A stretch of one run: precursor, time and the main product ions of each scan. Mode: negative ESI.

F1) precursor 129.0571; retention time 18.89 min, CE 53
67.0581:36 84.9435:100 105.5088:43

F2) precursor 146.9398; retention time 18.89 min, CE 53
61.9883:100 69.0378:4 84.9537:4 87.9257:7 89.0254:10 93.0699:4 102.9497:11 105.1026:5

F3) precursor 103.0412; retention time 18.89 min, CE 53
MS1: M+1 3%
53.6582:86 55.1135:88 58.7182:93 85.0098:100 90.0857:99

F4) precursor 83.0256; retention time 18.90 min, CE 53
52.5434:34 53.7260:36 55.8824:36 83.0254:100

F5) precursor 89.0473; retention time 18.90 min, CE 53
71.0140:100 87.0094:67

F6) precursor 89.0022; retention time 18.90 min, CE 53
71.0140:100 87.0095:58

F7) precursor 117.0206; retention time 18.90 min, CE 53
56.0599:31 66.8813:34 71.0506:37 73.0297:56 99.9269:100

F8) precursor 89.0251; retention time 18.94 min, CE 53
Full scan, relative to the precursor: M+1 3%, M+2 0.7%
71.0140:3 87.0095:2 89.0251:100

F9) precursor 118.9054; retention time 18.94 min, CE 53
53.0813:93 72.6243:100 76.0273:95

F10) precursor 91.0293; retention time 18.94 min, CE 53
50.9096:30 51.4746:36 74.5570:28 79.1360:35 91.0296:100

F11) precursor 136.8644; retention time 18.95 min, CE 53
55.8999:22 68.1256:25 70.2392:19 71.3370:23 75.4223:23 88.7217:22 93.0356:85 97.2355:22 136.8640:100

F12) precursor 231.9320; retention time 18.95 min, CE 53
51.0393:74 99.9272:100 127.0366:89 128.1597:87

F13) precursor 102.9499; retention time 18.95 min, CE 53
57.0344:38 59.0137:100 73.0296:64

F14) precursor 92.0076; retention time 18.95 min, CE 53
50.7542:79 52.2972:100 55.0224:89 68.8563:99 70.3410:78

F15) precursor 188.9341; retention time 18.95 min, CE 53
55.2090:74 55.5684:68 57.4818:74 65.3071:82 91.4152:84 119.7745:86 137.8390:88 142.7039:100

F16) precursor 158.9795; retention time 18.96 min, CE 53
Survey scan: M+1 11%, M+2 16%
53.5338:70 60.5579:64 77.8233:64 102.9895:100 107.7165:70 110.8462:73 120.6015:71 122.8560:78 125.6035:79

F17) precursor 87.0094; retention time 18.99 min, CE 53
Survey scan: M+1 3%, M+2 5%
55.8831:16 60.2241:15 64.2962:17 87.0095:100

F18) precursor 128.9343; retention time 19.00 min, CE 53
51.1411:16 62.5188:17 66.3609:16 81.0528:19 84.9436:100 97.2190:19 112.1490:17

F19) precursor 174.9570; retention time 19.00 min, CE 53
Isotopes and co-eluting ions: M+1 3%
63.9158:17 70.9213:19 90.9722:25 91.9760:21 118.9677:80 146.9631:100

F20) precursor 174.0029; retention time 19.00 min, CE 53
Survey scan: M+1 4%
52.0778:5 53.8049:5 58.9033:5 61.9882:100 70.8286:5 93.6631:6 102.7069:6

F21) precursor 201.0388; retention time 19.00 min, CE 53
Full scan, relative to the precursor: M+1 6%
53.1414:19 62.7056:17 89.0250:100

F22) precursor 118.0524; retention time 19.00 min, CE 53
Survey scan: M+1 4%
53.9510:52 72.0094:59 72.9161:52 74.0249:100

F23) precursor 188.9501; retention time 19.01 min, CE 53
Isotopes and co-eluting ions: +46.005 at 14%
53.3821:86 61.4527:73 64.9211:79 65.5721:78 107.0725:80 107.6864:100 158.9758:91

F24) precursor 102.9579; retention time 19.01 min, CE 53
57.0345:55 59.0138:100 73.0296:62

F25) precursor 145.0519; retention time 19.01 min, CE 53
54.6399:71 75.5484:83 113.4384:100 117.3855:92

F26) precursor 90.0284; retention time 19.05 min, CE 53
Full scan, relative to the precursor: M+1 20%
51.5081:4 60.5775:4 63.3853:4 69.5233:4 84.3367:5 90.0285:100

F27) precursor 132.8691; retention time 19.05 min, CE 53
51.5891:9 55.1520:9 66.6439:10 69.2669:9 70.5826:10 80.0419:12 121.4380:10 126.8340:12 132.8691:100

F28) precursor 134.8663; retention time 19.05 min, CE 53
51.2719:9 54.5768:9 56.2748:9 56.8224:10 58.6886:9 89.0244:10 91.9766:11 93.3000:10 97.4695:9 134.8668:100

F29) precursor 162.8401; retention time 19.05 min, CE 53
64.3928:29 82.1833:32 95.0309:37 95.8359:38 162.8399:100

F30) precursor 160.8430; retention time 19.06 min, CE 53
61.9922:35 73.0297:63 98.0201:40 160.8431:100

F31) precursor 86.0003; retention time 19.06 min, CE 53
53.0662:44 58.2570:44 61.5781:45 67.0443:53 86.0002:100

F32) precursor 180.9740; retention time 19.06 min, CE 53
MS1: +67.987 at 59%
75.9310:81 94.8842:82 118.0474:97 134.9921:88 139.0058:100

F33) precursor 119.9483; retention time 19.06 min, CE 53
54.9284:12 55.9869:16 61.9882:100 64.0161:13 88.9616:16 97.8527:15

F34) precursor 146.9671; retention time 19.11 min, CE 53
61.9883:100 89.0250:12 90.9339:6 102.9501:9 116.0141:6

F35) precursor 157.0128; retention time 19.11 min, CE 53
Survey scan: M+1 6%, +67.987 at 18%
55.4439:12 75.8875:15 77.3857:13 89.0252:100 111.8838:13

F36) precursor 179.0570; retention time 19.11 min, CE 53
51.1230:73 81.7273:81 96.5553:100 100.6759:85 114.9362:85 158.2728:93

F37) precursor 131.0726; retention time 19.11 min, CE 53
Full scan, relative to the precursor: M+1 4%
56.2338:54 58.7589:63 64.0929:66 70.8166:67 71.2060:63 85.0663:100

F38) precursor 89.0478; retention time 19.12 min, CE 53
71.0139:100 72.9930:18 87.0093:54

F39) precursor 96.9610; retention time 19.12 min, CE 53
78.9594:59 79.9579:26 84.0242:10 90.8815:9 96.9610:100

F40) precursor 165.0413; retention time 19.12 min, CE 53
57.2313:68 57.6619:86 58.3940:75 71.5406:73 76.5162:78 92.8845:89 105.7134:83 116.7582:77 135.7348:100 141.3073:83 160.8830:85

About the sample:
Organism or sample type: Rattus norvegicus
Mass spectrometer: Thermo Q Exactive Orbitrap
Preparation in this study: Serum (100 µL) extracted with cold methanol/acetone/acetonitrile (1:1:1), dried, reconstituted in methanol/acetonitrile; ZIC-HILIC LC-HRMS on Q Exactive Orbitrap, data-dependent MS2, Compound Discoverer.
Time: 3 weeks treatment
Health: control (group housed)
Dose: 15 mg/kg/day
Material: serum
Treatment: fluoxetine
Dataset: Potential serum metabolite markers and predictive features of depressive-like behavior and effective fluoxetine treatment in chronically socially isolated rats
